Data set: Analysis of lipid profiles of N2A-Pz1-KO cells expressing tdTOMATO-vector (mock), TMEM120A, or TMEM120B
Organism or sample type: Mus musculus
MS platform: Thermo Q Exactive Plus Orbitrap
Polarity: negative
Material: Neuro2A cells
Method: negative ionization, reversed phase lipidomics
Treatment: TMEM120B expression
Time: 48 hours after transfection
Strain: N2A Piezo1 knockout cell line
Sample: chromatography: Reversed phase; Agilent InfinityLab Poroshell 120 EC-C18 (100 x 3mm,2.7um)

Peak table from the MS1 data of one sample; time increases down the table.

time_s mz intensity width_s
807 504.3903 8.8e4 6
807 896.6168 8.5e4 12
807 694.4681 8.4e4 17
807 389.2696 5.2e4 5
808 580.3638 2.7e5 7
808 829.5979 2.7e5 8
808 748.5528 2.3e5 16
808 219.0275 2.1e5 5
808 774.5386 1.8e5 4
808 855.2473 1.8e5 7
808 621.5828 1.6e5 10
808 492.3498 1.5e5 5
808 587.3713 1.4e5 7
808 899.6047 1.3e5 10
808 313.0784 9.5e4 19
808 817.2975 9.0e4 11
808 828.2261 7.4e4 4
808 878.6427 6.0e4 8
808 759.5023 5.2e4 6
808 535.3599 3.7e5 9
808 464.3348 3.0e5 6
808 735.5554 2.6e5 12
808 796.5128 2.1e5 9
808 797.6061 1.7e5 9
808 787.5778 1.7e5 8
808 948.5990 1.6e5 9
808 717.5177 1.6e5 11
808 477.3714 1.2e5 8
808 305.0230 1.2e5 7
808 878.6155 1.0e5 6
808 781.5802 9.5e4 8
808 782.5839 8.7e4 5
808 657.4946 8.0e4 7
808 262.0380 7.6e4 7
808 492.8887 7.3e4 10
808 485.2727 7.1e4 7
808 521.3595 6.9e4 8
808 366.2705 6.8e4 6
808 848.5477 6.5e4 13
808 485.3636 5.8e4 5
808 928.6095 5.8e4 6
808 265.0482 5.6e4 4
809 878.5937 2.9e5 15
809 863.3330 2.8e5 9
809 337.2360 2.7e5 13
809 567.3561 2.2e5 7
809 820.5121 2.0e5 7
809 379.3580 1.2e5 9
809 820.5894 1.1e5 3
809 240.9833 1.1e5 31
809 792.2504 1.0e5 7
809 495.3630 8.9e4 7
809 592.3980 8.8e4 9
809 267.1436 8.7e4 8
809 608.3929 8.6e4 8
809 558.3636 8.4e4 6
809 397.3686 6.8e4 17
809 496.4193 5.4e4 4
810 509.3376 3.2e5 9
810 488.3791 2.9e5 8
810 816.2942 2.4e5 11
810 218.0311 2.3e5 7
810 829.5804 1.9e5 9
810 537.3599 1.9e5 8
810 1161.7371 1.9e5 12
810 586.3748 1.9e5 7
810 623.4810 1.4e5 7
810 886.5818 1.4e5 10
810 534.3634 1.3e5 5
810 563.3707 1.1e5 8
810 794.5304 1.0e5 9
810 585.3788 9.8e4 6
810 533.3822 8.9e4 9
810 864.6367 8.1e4 10
810 745.5202 7.7e4 7
810 518.3676 7.2e4 5
810 713.5138 5.7e4 4
810 674.4866 5.6e4 5
810 740.5468 4.9e4 4
810 694.2715 3.1e5 7
810 375.3033 2.2e5 7
810 527.4313 1.9e5 8
810 873.6389 1.4e5 9
810 753.5432 1.4e5 9
810 217.0347 1.3e5 8
810 769.6913 1.0e5 4
810 562.3748 1.0e5 7
810 926.6502 9.1e4 6
810 519.3642 8.6e4 8
810 618.3778 8.3e4 6
810 737.5564 8.3e4 8
810 736.5549 7.1e4 4
810 316.9075 6.0e4 8
810 213.1496 5.9e4 4
811 876.6084 3.9e5 9
811 721.2901 2.2e5 6
811 430.8707 2.0e5 20
811 559.3597 1.3e5 7
811 801.5862 1.2e5 11
811 870.5295 9.7e4 6
811 399.3479 9.1e4 11
811 783.5183 6.6e4 11
811 780.2506 2.3e5 6
811 401.3443 2.2e5 11
811 924.5970 2.0e5 11
811 864.3365 1.3e5 9
811 845.5701 1.0e5 10
811 843.5551 8.3e4 8
811 1096.8928 8.2e4 4
812 828.5771 3.7e5 11
812 435.3147 2.1e5 7
812 312.1719 1.9e5 11
812 580.8655 1.5e5 9
812 839.6039 1.3e5 9
812 439.3792 1.1e5 16
812 379.2520 9.1e4 13
812 807.2692 9.0e4 5
812 807.5874 8.7e4 12
812 298.1562 8.5e4 12
812 708.5470 8.3e4 8
812 279.1635 6.3e4 5
812 648.4971 3.5e5 7
812 266.1511 2.1e5 11
812 508.3414 1.4e5 10
812 340.2030 1.3e5 10
812 756.4588 9.7e4 8
812 920.6249 9.5e4 8
812 593.3716 8.6e4 6
812 780.3326 8.6e4 10
812 609.9020 7.8e4 33
812 263.0344 7.4e4 8
812 835.5915 7.0e4 4
812 759.5021 5.1e4 7
813 762.5683 2.3e5 9
813 488.8946 1.8e5 19
813 426.8766 1.5e5 32
813 736.4779 1.4e5 10
813 949.6021 9.4e4 11
813 836.3147 8.5e4 9
813 780.5646 7.8e4 6
813 872.6223 7.7e4 4
813 514.4920 7.4e4 11
813 833.6028 6.0e4 3
813 827.5827 5.8e4 4
813 824.5825 3.7e5 13
813 393.3736 3.6e5 14
813 692.4520 2.2e5 11
813 752.5406 1.8e5 7
813 847.5338 1.4e5 6
813 782.2476 6.9e4 4
813 719.5301 6.8e4 4
813 448.3488 6.6e4 9
814 297.1529 3.8e5 15
814 875.5855 3.6e5 6
814 558.4849 1.7e5 6
814 531.4658 1.3e5 5
814 834.5880 1.0e5 14
814 427.0536 7.8e4 6
814 412.3877 5.5e4 4
814 892.2798 2.4e5 9
814 401.3191 1.9e5 6
814 838.6000 1.8e5 8
814 490.8916 1.5e5 19
814 499.4730 9.4e4 15
814 902.6515 8.5e4 13
814 568.3633 8.2e4 5
814 796.5898 7.8e4 10
814 233.0453 7.6e4 7
814 699.4794 7.3e4 16
815 555.5106 3.7e5 10
815 768.5342 3.0e5 6
815 779.5924 2.3e5 10
815 513.4886 2.1e5 10
815 869.2297 1.3e5 5
815 838.6214 1.2e5 6
815 461.3303 1.1e5 6
815 482.3273 1.1e5 19
815 1072.8939 9.0e4 3
815 1137.7366 8.4e4 10
815 743.5317 5.6e4 5
815 846.5303 2.8e5 6
815 934.6385 2.8e5 6
815 952.2904 2.0e5 9
815 871.6186 1.5e5 8
815 796.5547 1.3e5 5
815 591.5719 1.1e5 11
815 718.5395 1.0e5 9
815 432.8677 9.8e4 17
815 876.5883 9.2e4 5
815 902.6229 6.5e4 4
815 905.6120 6.2e4 9
816 447.3454 2.7e5 8
816 428.8736 2.4e5 56
816 1129.7454 1.8e5 3
816 445.3513 1.3e5 12
816 703.5124 1.2e5 7
816 394.3770 1.1e5 14
816 914.6509 1.1e5 5
816 400.3478 8.7e4 6
816 912.5969 7.6e4 5
816 962.3322 7.6e4 7
816 288.9943 7.0e4 14
816 822.5284 6.8e4 7
816 318.9046 6.2e4 5
816 699.5175 6.1e4 5
816 232.0489 6.0e4 8
816 473.2825 6.0e4 3
816 851.6037 2.3e5 13
816 233.1547 1.3e5 32
817 786.6124 1.9e5 12
817 634.4087 1.6e5 7
817 470.3705 1.1e5 9
817 947.1490 6.9e4 5
817 901.6208 6.9e4 8
817 211.1340 6.8e4 6
817 592.5754 5.9e4 6
817 1173.7625 2.3e5 11
817 486.8976 1.1e5 17
817 651.9122 8.3e4 7
817 444.3549 6.0e4 10
817 255.1602 6.0e4 4
817 513.4139 5.9e4 6
817 1187.7522 4.8e4 6
818 795.5528 3.9e5 13
818 650.4036 1.5e5 19
818 1144.2583 1.5e5 4
818 471.3668 1.4e5 9
818 1098.9082 1.4e5 6
818 625.4969 1.2e5 4
818 953.2940 1.1e5 7
818 943.6322 6.3e4 5
818 954.2645 6.1e4 6
818 804.6053 3.4e5 15
818 1143.7568 2.3e5 8
818 1163.7528 2.3e5 10
818 696.4884 6.7e4 3
818 477.0272 5.6e4 2
819 1142.7534 2.3e5 9
819 511.4841 1.2e5 9
819 697.4918 6.4e4 2
819 427.0538 5.8e4 3
819 427.3600 1.5e5 10
819 952.2668 1.4e5 11
819 579.3938 1.3e5 22
819 885.6057 7.2e4 5
819 622.5225 5.9e4 3
820 1124.9236 7.6e4 6
820 982.6014 7.2e4 5
820 722.5346 4.8e4 3
820 1164.7560 1.5e5 12
821 536.4949 2.0e5 12
821 227.0540 8.2e4 8
821 961.6662 2.5e5 8
821 326.1872 1.7e5 4
821 902.8570 1.7e5 7
821 817.8489 1.0e5 11
821 884.6029 9.8e4 11
821 1014.8138 8.1e4 8
821 1125.9258 7.4e4 6
821 394.3769 7.3e4 3
821 916.2883 6.8e4 5
822 392.3613 1.6e5 9
822 239.1289 1.1e5 30
822 876.8419 8.7e4 5
822 961.3565 7.8e4 3
822 948.6588 7.5e4 8
822 288.9951 6.9e4 6
823 677.5526 3.5e5 8
823 702.5081 2.9e5 5
823 796.5466 2.0e5 8
823 635.4121 1.1e5 3
823 819.0450 1.1e5 3
823 472.3703 7.1e4 7
823 397.3685 6.4e4 4
823 688.5383 6.1e4 3
823 758.2908 1.8e5 12
823 257.2394 1.5e5 4
823 1098.6241 1.4e5 4
823 814.5421 1.1e5 5
823 1124.6401 8.4e4 6
823 213.1496 8.2e4 4
823 651.4069 7.6e4 9
823 881.6341 7.3e4 5
824 581.3717 2.4e5 6
824 776.5262 2.2e5 7
824 974.1716 1.9e5 10
824 661.5174 1.9e5 13
824 698.5144 1.8e5 7
824 820.7775 1.7e5 5
824 960.6570 1.5e5 9
824 488.3790 8.3e4 5
824 299.2225 6.7e4 3
824 650.5597 6.0e4 4
824 823.2897 3.4e5 13
824 661.5562 3.3e5 10
824 411.3842 3.0e5 11
824 800.5835 2.7e5 10
824 340.2030 2.6e5 17
824 961.0222 2.2e5 10
824 285.2709 2.1e5 12
824 877.6192 2.1e5 13
824 765.5869 1.4e5 9
824 1042.8433 1.2e5 5
824 211.0975 1.1e5 8
824 313.1644 1.1e5 4
824 651.9484 9.2e4 12
824 343.2851 9.1e4 5
824 315.2539 8.3e4 5
824 771.5628 8.3e4 4
825 242.1762 3.6e5 13
825 227.2016 2.9e5 14
825 778.2982 1.8e5 11
825 1016.5364 1.6e5 5
825 293.1792 1.3e5 6
825 269.2121 1.2e5 10
825 738.2815 1.1e5 10
825 201.1132 1.1e5 4
825 411.4115 1.0e5 7
825 787.6161 1.0e5 9
825 439.3790 1.0e5 6
825 703.5389 9.9e4 5
825 1099.6285 9.1e4 4
825 389.2889 8.5e4 8
825 609.9020 7.5e4 10
825 753.5300 2.9e5 7
825 453.3947 2.6e5 8
825 594.3793 2.3e5 7
825 678.5562 2.1e5 7
825 857.6126 1.5e5 12
825 421.4048 1.4e5 5
825 1156.2625 1.3e5 5
825 368.3613 7.9e4 3
826 770.5688 1.8e5 5
826 257.2392 1.7e5 5
826 279.2328 1.3e5 11
826 763.9686 1.3e5 5
826 389.2695 7.4e4 12
826 960.3529 1.6e5 9
826 293.1756 1.2e5 13
826 882.6172 1.0e5 7
827 893.6136 3.4e5 13
827 1043.5637 3.0e5 8
827 250.1448 3.0e5 6
827 310.2750 2.0e5 12
827 297.2433 1.3e5 19
827 803.6302 1.2e5 8
827 962.1682 2.7e5 3
827 798.5284 2.5e5 11
827 819.0592 2.2e5 13
827 798.3039 1.7e5 13
827 848.5886 1.5e5 15
827 777.5289 1.3e5 10
827 974.5322 9.3e4 3
828 277.1807 2.6e5 12
828 253.2172 2.1e5 19
828 974.0308 1.7e5 8
828 904.2881 1.1e5 3
828 271.2277 1.0e5 7
828 382.3769 8.9e4 12
828 904.6666 3.7e5 12
828 906.6257 3.5e5 15
828 779.5451 3.0e5 8
828 698.2699 2.6e5 10
828 473.3997 1.7e5 8
828 687.5346 1.7e5 12
828 712.5302 1.5e5 9
828 975.6793 1.5e5 5
828 327.1800 1.0e5 16
828 355.3489 8.6e4 3
829 990.2672 2.9e5 8
829 689.5335 2.5e5 7
829 309.2797 1.9e5 12
829 594.8808 1.6e5 7
829 298.1561 1.5e5 7
829 293.1792 1.2e5 15
829 620.4296 9.9e4 9
829 207.0120 7.8e4 5
829 770.5585 3.0e5 2
829 424.4238 2.5e5 7
829 883.3365 1.2e5 3
830 820.5643 2.7e5 10
830 746.5503 2.4e5 7
830 1015.5337 2.2e5 11
830 663.5717 2.2e5 9
830 380.3612 2.1e5 6
830 213.1860 1.5e5 33
830 312.2984 1.3e5 11
830 533.9999 1.3e5 10
830 856.6101 3.7e5 4
830 764.5829 2.8e5 8
830 847.5858 2.8e5 11
830 974.6734 1.6e5 15
830 817.6170 1.6e5 16
830 987.6813 1.4e5 6
831 312.1718 3.4e5 18
831 771.5742 1.6e5 7
831 872.5454 1.5e5 10
831 241.0196 6.1e4 5
831 861.6055 1.7e5 10
831 704.5471 1.1e5 6
